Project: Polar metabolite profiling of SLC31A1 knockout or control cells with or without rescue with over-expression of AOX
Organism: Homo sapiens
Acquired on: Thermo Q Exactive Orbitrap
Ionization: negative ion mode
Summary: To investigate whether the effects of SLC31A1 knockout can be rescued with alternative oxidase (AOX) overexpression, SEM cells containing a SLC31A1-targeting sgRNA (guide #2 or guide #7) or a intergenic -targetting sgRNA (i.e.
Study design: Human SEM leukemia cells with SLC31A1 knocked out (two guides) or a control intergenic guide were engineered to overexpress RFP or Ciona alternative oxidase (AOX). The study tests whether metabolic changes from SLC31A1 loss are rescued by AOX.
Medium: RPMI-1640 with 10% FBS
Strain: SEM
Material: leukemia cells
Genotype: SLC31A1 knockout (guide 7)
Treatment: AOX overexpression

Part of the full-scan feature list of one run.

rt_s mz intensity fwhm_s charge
557 229.959 1.1e5 4 -
557 362.110 1.0e5 4 -
557 476.116 9.9e4 4 -
557 618.103 9.2e4 4 -
557 521.059 8.7e4 4 -
557 594.120 7.5e4 4 -
557 308.981 7.4e4 4 -
559 389.035 1.1e5 22 -
559 175.089 1.1e6 10 -
559 251.041 4.3e5 13 -
559 122.025 3.9e5 117 -
559 405.068 3.8e5 22 -
559 324.066 3.6e5 33 1
559 141.020 3.1e5 54 -
559 201.982 3.0e5 7 -
559 366.069 2.7e5 17 -
559 377.073 2.2e5 20 -
559 278.999 2.2e5 23 -
559 108.042 1.6e5 12 -
559 232.046 1.4e5 7 -
559 381.048 1.3e5 6 -
559 322.078 9.9e4 7 -
559 259.985 9.8e4 4 -
559 426.098 9.3e4 7 -
559 307.031 9.2e4 4 -
559 354.065 9.0e4 4 -
559 357.047 8.3e4 6 -
559 275.092 7.2e4 9 -
559 248.078 7.1e4 13 -
559 237.092 7.0e4 4 -
559 260.049 6.8e4 4 -
560 361.023 3.7e5 24 1
560 427.959 1.0e5 18 -
560 74.025 5.4e5 31 -
560 104.035 3.2e5 15 -
560 86.001 2.5e5 12 -
560 451.090 2.5e5 12 -
560 200.998 2.3e5 122 -
560 145.051 2.1e5 118 -
560 535.027 1.9e5 10 1
560 121.041 1.9e5 10 -
560 227.961 1.7e5 12 -
560 515.088 1.7e5 7 -
560 246.023 1.6e5 9 -
560 294.055 1.4e5 4 -
560 427.074 1.3e5 18 -
560 140.983 1.3e5 10 -
560 537.109 1.1e5 7 -
560 293.176 9.9e4 25 -
560 231.063 9.8e4 4 -
560 508.083 9.2e4 4 -
560 409.009 9.0e4 4 -
560 345.028 8.0e4 4 -
560 303.055 6.7e4 22 -
562 218.031 5.0e5 46 -
562 151.051 2.4e5 25 -
562 505.064 1.9e5 21 -
562 142.015 1.8e5 18 -
562 273.025 1.8e5 15 -
562 120.999 1.7e5 40 -
562 433.063 1.7e5 9 -
562 143.072 1.6e5 238 -
562 102.020 1.5e5 36 -
562 262.057 1.4e5 9 -
562 226.036 1.1e5 4 -
562 465.093 9.4e4 7 -
562 87.045 8.4e4 6 -
562 241.036 8.0e4 4 -
562 366.989 7.8e4 7 -
562 252.044 7.7e4 6 -
562 393.094 7.2e4 27 -
562 428.078 7.2e4 4 -
563 363.058 3.6e5 12 -
563 265.020 3.3e5 16 -
563 152.060 9.4e5 12 -
563 426.956 9.0e5 18 -
563 302.052 2.5e5 30 -
563 203.020 2.3e5 21 -
563 317.033 2.0e5 3 -
563 451.073 1.5e5 3 -
563 181.062 1.4e5 13 -
563 147.043 1.4e5 9 -
563 163.052 1.3e5 7 -
563 497.078 1.1e5 15 -
563 230.986 1.0e5 6 -
563 154.994 1.0e5 16 -
563 428.952 9.9e4 13 -
563 382.965 8.6e4 4 -
563 521.116 8.5e4 4 -
563 315.082 8.3e4 4 -
563 407.045 7.7e4 4 -
563 299.041 7.1e4 4 -
563 296.071 6.8e4 4 -
563 362.993 6.6e4 4 -
564 257.981 2.9e5 6 -
564 344.061 2.4e5 9 -
564 289.057 1.6e5 14 -
565 102.056 6.2e5 13 -
565 168.028 3.7e5 7 -
565 175.050 2.6e5 6 -
565 229.036 2.5e5 17 -
565 123.056 1.9e5 25 -
565 171.103 1.8e5 500 -
565 115.077 1.6e5 505 -
565 232.046 1.3e5 6 -
565 100.012 1.1e5 6 -
565 242.176 9.5e4 6 -
565 241.218 8.4e4 6 -
565 313.078 8.3e4 7 -
565 278.003 8.1e4 4 -
565 142.051 7.8e4 9 -
565 392.036 7.4e4 7 -
565 401.073 6.9e4 6 -
565 328.051 6.8e4 7 -
565 452.106 6.8e4 12 -
566 390.081 1.5e5 8 -
566 165.020 5.1e5 527 -
566 136.041 2.6e5 24 -
566 338.073 1.2e5 6 -
566 225.052 9.0e4 6 -
566 291.073 8.2e4 14 -
567 276.073 9.6e4 42 -
568 214.049 8.9e5 12 -
568 175.087 6.0e5 7 -
568 534.123 5.7e5 8 1
568 71.014 5.6e5 10 -
568 76.970 4.8e5 90 -
568 130.051 3.2e5 18 -
568 193.008 2.4e5 134 -
568 96.009 1.7e5 79 -
568 200.986 1.5e5 18 -
568 375.057 1.2e5 9 -
568 112.999 1.1e5 13 -
568 155.035 1.1e5 12 -
568 82.030 1.0e5 9 -
568 113.036 1.0e5 13 -
568 381.982 9.1e4 58 -
568 231.062 8.5e4 4 -
568 237.062 7.7e4 4 -
569 201.041 3.0e5 34 -
569 98.025 2.4e5 350 -
569 242.080 2.1e5 12 -
569 116.035 1.9e5 161 -
569 367.090 1.6e5 36 -
569 401.017 1.5e5 13 -
569 231.015 8.4e4 4 -
569 568.131 7.3e4 22 -
569 255.015 7.2e4 10 -
569 90.028 6.8e4 7 -
569 198.061 6.7e4 6 -
570 329.113 9.4e4 10 -
571 78.959 5.3e5 9 -
571 205.036 3.7e5 12 -
571 122.985 3.5e5 15 -
571 152.012 2.4e5 16 -
571 171.030 2.0e5 54 -
571 160.025 1.9e5 34 -
571 115.040 1.9e5 471 -
571 358.092 1.8e5 6 -
571 118.051 1.3e5 18 -
571 387.067 1.1e5 31 -
571 277.144 1.1e5 21 -
571 181.014 9.7e4 12 -
571 127.040 9.3e4 9 -
571 124.040 8.8e4 10 -
571 112.040 7.4e4 7 -
571 154.048 7.1e4 6 -
572 257.982 7.5e5 3 1
572 218.036 2.4e5 10 -
572 225.065 1.7e5 13 -
572 197.996 1.6e5 7 -
572 144.030 1.1e5 18 -
572 164.989 1.0e5 13 -
572 345.047 7.6e4 10 -
572 223.046 6.6e4 6 -
574 168.043 1.1e6 13 -
574 132.030 6.0e5 12 -
574 550.118 6.0e5 9 1
574 374.086 5.8e5 9 -
574 174.963 2.5e5 4 -
574 154.028 2.5e5 18 -
574 95.962 1.6e5 13 -
574 476.071 1.1e5 15 -
574 228.064 1.1e5 11 -
574 280.036 8.0e4 10 -
574 322.981 7.9e4 9 -
574 225.052 7.6e4 4 -
574 241.218 7.3e4 12 -
575 686.126 3.9e5 10 1
575 283.067 1.5e5 17 -
575 137.041 9.0e5 12 -
575 72.993 2.6e5 27 -
575 477.070 2.5e5 15 1
575 153.990 2.1e5 7 -
575 189.041 2.0e5 27 -
575 118.999 1.7e5 18 -
575 405.029 1.7e5 13 -
575 156.001 1.3e5 36 -
575 439.111 1.2e5 6 -
575 167.035 1.2e5 21 -
